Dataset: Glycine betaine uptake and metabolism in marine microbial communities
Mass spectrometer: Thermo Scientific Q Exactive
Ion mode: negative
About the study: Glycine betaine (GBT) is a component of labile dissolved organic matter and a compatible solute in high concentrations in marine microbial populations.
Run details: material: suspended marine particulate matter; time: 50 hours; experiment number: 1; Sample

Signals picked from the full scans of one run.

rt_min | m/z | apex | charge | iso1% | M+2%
2.34 | 111.0188 | 1.3e5 | - | - | -
2.34 | 137.0346 | 1.3e5 | - | - | -
2.34 | 98.0347 | 1.2e5 | - | - | -
2.34 | 119.0604 | 1.1e5 | - | - | -
2.36 | 163.0616 | 7.0e5 | - | - | -
2.36 | 136.0505 | 6.1e5 | - | - | -
2.36 | 157.0510 | 4.8e5 | - | - | -
2.36 | 131.0352 | 4.6e5 | - | - | -
2.36 | 93.0082 | 2.6e5 | - | - | -
2.36 | 104.0243 | 1.7e5 | - | - | -
2.36 | 201.0776 | 1.2e5 | - | - | -
2.36 | 190.0728 | 1.1e5 | - | - | -
2.37 | 213.0734 | 1.9e5 | - | - | -
2.37 | 242.1761 | 1.8e5 | - | - | -
2.37 | 336.3273 | 1.1e5 | - | - | -
2.37 | 199.1333 | 1.0e5 | - | - | -
2.39 | 171.1019 | 3.6e5 | - | - | -
2.39 | 65.9972 | 3.5e5 | - | - | -
2.39 | 149.0599 | 3.3e5 | - | - | -
2.39 | 61.0273 | 1.9e5 | - | - | -
2.39 | 383.0960 | 1.7e5 | - | - | -
2.42 | 154.0865 | 2.3e5 | - | - | -
2.42 | 228.0888 | 1.0e5 | - | - | -
2.43 | 229.1554 | 1.2e5 | - | - | -
2.45 | 130.0400 | 5.6e5 | - | - | -
2.45 | 171.0668 | 5.5e5 | - | - | -
2.45 | 325.1855 | 2.5e5 | - | - | -
2.45 | 183.0666 | 1.8e5 | - | - | -
2.45 | 89.0133 | 1.7e5 | - | - | -
2.45 | 149.0759 | 1.6e5 | - | - | -
2.45 | 148.0697 | 1.3e5 | - | - | -
2.46 | 227.9299 | 1.7e5 | - | - | -
2.46 | 165.0772 | 1.0e5 | - | - | -
2.48 | 169.0078 | 3.5e5 | - | - | -
2.48 | 183.1020 | 1.9e5 | - | - | -
2.48 | 281.1607 | 9.8e4 | - | - | -
2.49 | 61.0018 | 5.0e5 | - | - | -
2.49 | 116.9333 | 3.3e5 | - | - | -
2.49 | 187.1333 | 2.8e5 | - | - | -
2.51 | 61.9982 | 2.0e5 | - | - | -
2.51 | 99.9246 | 1.2e5 | - | - | -
2.54 | 61.0172 | 8.0e5 | - | - | -
2.54 | 135.0440 | 3.0e5 | - | - | -
2.54 | 141.0005 | 1.4e5 | - | - | -
2.54 | 122.9663 | 1.2e5 | - | - | -
2.54 | 89.0231 | 9.7e4 | - | - | -
2.55 | 87.0075 | 1.5e5 | - | - | -
2.55 | 237.1344 | 1.4e5 | - | - | -
2.55 | 154.9977 | 1.3e5 | - | - | -
2.55 | 227.2013 | 1.2e5 | - | - | -
2.55 | 239.1127 | 1.0e5 | - | - | -
2.57 | 239.1399 | 1.4e5 | - | - | -
2.60 | 60.9474 | 4.4e5 | - | - | -
2.60 | 61.0358 | 3.5e5 | - | - | -
2.60 | 165.0402 | 1.8e5 | - | - | -
2.60 | 142.0989 | 1.8e5 | - | - | -
2.60 | 155.0704 | 1.1e5 | - | - | -
2.62 | 60.9671 | 6.3e5 | - | - | -
2.62 | 136.0504 | 6.1e5 | - | - | -
2.62 | 157.0861 | 2.0e5 | - | - | -
2.62 | 237.0891 | 1.0e5 | - | - | -
2.63 | 114.0185 | 3.1e5 | - | - | -
2.63 | 140.0706 | 1.7e5 | - | - | -
2.63 | 96.0079 | 1.6e5 | - | - | -
2.63 | 92.0494 | 1.6e5 | - | - | -
2.65 | 136.0506 | 8.4e5 | - | - | -
2.65 | 163.0617 | 8.3e5 | - | - | -
2.65 | 111.0552 | 6.7e5 | - | - | -
2.65 | 81.0445 | 6.4e5 | - | - | -
2.65 | 148.0506 | 6.2e5 | - | - | -
2.65 | 134.0349 | 5.8e5 | - | - | -
2.65 | 99.0188 | 5.7e5 | - | - | -
2.65 | 122.0339 | 5.6e5 | - | - | -
2.65 | 95.0239 | 5.5e5 | - | - | -
2.65 | 110.0348 | 5.5e5 | - | - | -
2.65 | 159.0667 | 5.4e5 | - | - | -
2.65 | 124.0505 | 5.4e5 | - | - | -
2.65 | 107.0239 | 4.1e5 | - | - | -
2.65 | 167.0866 | 4.0e5 | - | - | -
2.65 | 108.0555 | 3.8e5 | - | - | -
2.65 | 161.0823 | 2.7e5 | - | - | -
2.65 | 225.0891 | 1.9e5 | - | - | -
2.65 | 94.0035 | 1.7e5 | - | - | -
2.65 | 167.0567 | 1.2e5 | - | - | -
2.66 | 105.0446 | 8.7e5 | - | - | -
2.66 | 130.0400 | 8.4e5 | - | - | -
2.66 | 131.0352 | 7.3e5 | - | - | -
2.66 | 186.0779 | 7.1e5 | - | - | -
2.66 | 171.0667 | 6.8e5 | - | - | -
2.66 | 123.0552 | 6.7e5 | - | - | -
2.66 | 66.0085 | 6.6e5 | - | - | -
2.66 | 118.0399 | 6.4e5 | - | - | -
2.66 | 150.0663 | 6.2e5 | - | - | -
2.66 | 147.0667 | 5.8e5 | - | - | -
2.66 | 177.0773 | 5.4e5 | - | - | -
2.66 | 157.0510 | 5.4e5 | - | - | -
2.66 | 69.0081 | 4.9e5 | - | - | -
2.66 | 108.0191 | 4.7e5 | - | - | -
2.66 | 173.0823 | 4.7e5 | - | - | -
2.66 | 76.9868 | 4.6e5 | - | - | -
2.66 | 162.0664 | 4.6e5 | - | - | -
2.66 | 198.0779 | 3.9e5 | - | - | -
2.66 | 146.0714 | 3.8e5 | - | - | -
2.66 | 172.0621 | 3.8e5 | - | - | -
2.66 | 138.0662 | 3.7e5 | - | - | -
2.66 | 90.0085 | 3.6e5 | - | - | -
2.66 | 93.0082 | 3.4e5 | - | - | -
2.66 | 67.0289 | 3.4e5 | - | - | -
2.66 | 149.0459 | 3.0e5 | - | - | -
2.66 | 144.0557 | 2.9e5 | - | - | -
2.66 | 200.0935 | 2.8e5 | - | - | -
2.66 | 134.0713 | 2.6e5 | - | - | -
2.66 | 187.0617 | 2.6e5 | - | - | -
2.66 | 174.0776 | 2.6e5 | - | - | -
2.66 | 202.0728 | 2.5e5 | - | - | -
2.66 | 74.0234 | 2.5e5 | - | - | -
2.66 | 104.0243 | 2.4e5 | - | - | -
2.66 | 123.0665 | 2.3e5 | - | - | -
2.66 | 121.0396 | 2.3e5 | - | - | -
2.66 | 190.0727 | 2.3e5 | - | - | -
2.66 | 160.0620 | 2.3e5 | - | - | -
2.66 | 116.0242 | 2.2e5 | - | - | -
2.66 | 135.0554 | 2.1e5 | - | - | -
2.66 | 210.0781 | 2.1e5 | - | - | -
2.66 | 185.0821 | 2.1e5 | - | - | -
2.66 | 133.0397 | 1.9e5 | - | - | -
2.66 | 191.0931 | 1.8e5 | - | - | -
2.66 | 161.0459 | 1.7e5 | - | - | -
2.66 | 135.0302 | 1.7e5 | - | - | -
2.66 | 239.1057 | 1.5e5 | - | - | -
2.66 | 117.0191 | 1.5e5 | - | - | -
2.66 | 201.0776 | 1.4e5 | - | - | -
2.66 | 119.0240 | 9.9e4 | - | - | -
2.68 | 96.9589 | 9.5e5 | - | - | -
2.68 | 189.1126 | 1.8e5 | - | - | -
2.68 | 201.1124 | 1.2e5 | - | - | -
2.69 | 159.1017 | 9.3e5 | - | - | -
2.69 | 546.2568 | 7.2e5 | - | - | -
2.69 | 312.1705 | 4.6e5 | - | - | -
2.69 | 65.9972 | 4.3e5 | - | - | -
2.69 | 97.0395 | 4.3e5 | - | - | -
2.69 | 143.0703 | 3.5e5 | - | - | -
2.69 | 125.0345 | 3.0e5 | - | - | -
2.69 | 135.0665 | 2.9e5 | - | - | -
2.69 | 129.0546 | 2.4e5 | - | - | -
2.69 | 213.0885 | 1.9e5 | - | - | -
2.69 | 113.0345 | 1.6e5 | - | - | -
2.69 | 203.0929 | 1.4e5 | - | - | -
2.69 | 158.0715 | 1.3e5 | - | - | -
2.69 | 127.0502 | 1.3e5 | - | - | -
2.69 | 138.0298 | 1.3e5 | - | - | -
2.69 | 140.0454 | 1.1e5 | - | - | -
2.71 | 243.1600 | 6.6e5 | - | - | -
2.71 | 205.1592 | 2.8e5 | - | - | -
2.71 | 117.0546 | 2.5e5 | - | - | -
2.71 | 140.0093 | 2.2e5 | - | - | -
2.72 | 61.0078 | 1.6e5 | - | - | -
2.72 | 128.0342 | 1.2e5 | - | - | -
2.74 | 122.0348 | 5.6e5 | - | - | -
2.74 | 96.0555 | 4.3e5 | - | - | -
2.74 | 175.0618 | 3.9e5 | - | - | -
2.74 | 184.0621 | 2.6e5 | - | - | -
2.74 | 84.0191 | 2.6e5 | - | - | -
2.74 | 111.0188 | 2.1e5 | - | - | -
2.74 | 164.0822 | 2.0e5 | - | - | -
2.74 | 216.0886 | 2.0e5 | - | - | -
2.74 | 137.0346 | 1.8e5 | - | - | -
2.74 | 188.0930 | 1.4e5 | - | - | -
2.74 | 115.0137 | 1.2e5 | - | - | -
2.74 | 172.0702 | 1.2e5 | - | - | -
2.74 | 186.1128 | 9.0e4 | - | - | -
2.75 | 85.0282 | 2.8e5 | - | - | -
2.75 | 74.9926 | 1.7e5 | - | - | -
2.77 | 88.0028 | 1.7e5 | - | - | -
2.79 | 102.0548 | 1.7e5 | - | - | -
2.79 | 239.1127 | 8.7e4 | - | - | -
2.82 | 61.0039 | 2.4e5 | - | - | -
2.83 | 60.8693 | 9.1e5 | - | - | -
2.83 | 60.9796 | 2.9e5 | - | - | -
2.85 | 210.0484 | 1.4e5 | - | - | -
2.85 | 87.0075 | 1.3e5 | - | - | -
2.86 | 227.9320 | 2.1e5 | - | - | -
2.86 | 90.9701 | 1.9e5 | - | - | -
2.88 | 100.0029 | 1.1e5 | - | - | -
2.88 | 141.0004 | 8.3e4 | - | - | -
2.89 | 61.0098 | 1.7e5 | - | - | -
2.89 | 137.9395 | 1.2e5 | - | - | -
2.91 | 61.9981 | 2.2e5 | - | - | -
2.92 | 130.0400 | 8.7e5 | - | - | -
2.92 | 171.0668 | 8.3e5 | - | - | -
2.92 | 118.0399 | 7.4e5 | - | - | -
2.92 | 144.0557 | 3.9e5 | - | - | -
2.92 | 213.0885 | 2.6e5 | - | - | -
2.92 | 187.0617 | 2.6e5 | - | - | -
2.92 | 202.0729 | 2.4e5 | - | - | -
2.92 | 210.0780 | 1.8e5 | - | - | -
2.92 | 239.1061 | 1.6e5 | - | - | -
2.92 | 188.0570 | 1.5e5 | - | - | -
2.92 | 123.9010 | 1.5e5 | - | - | -
2.92 | 203.0932 | 1.3e5 | - | - | -
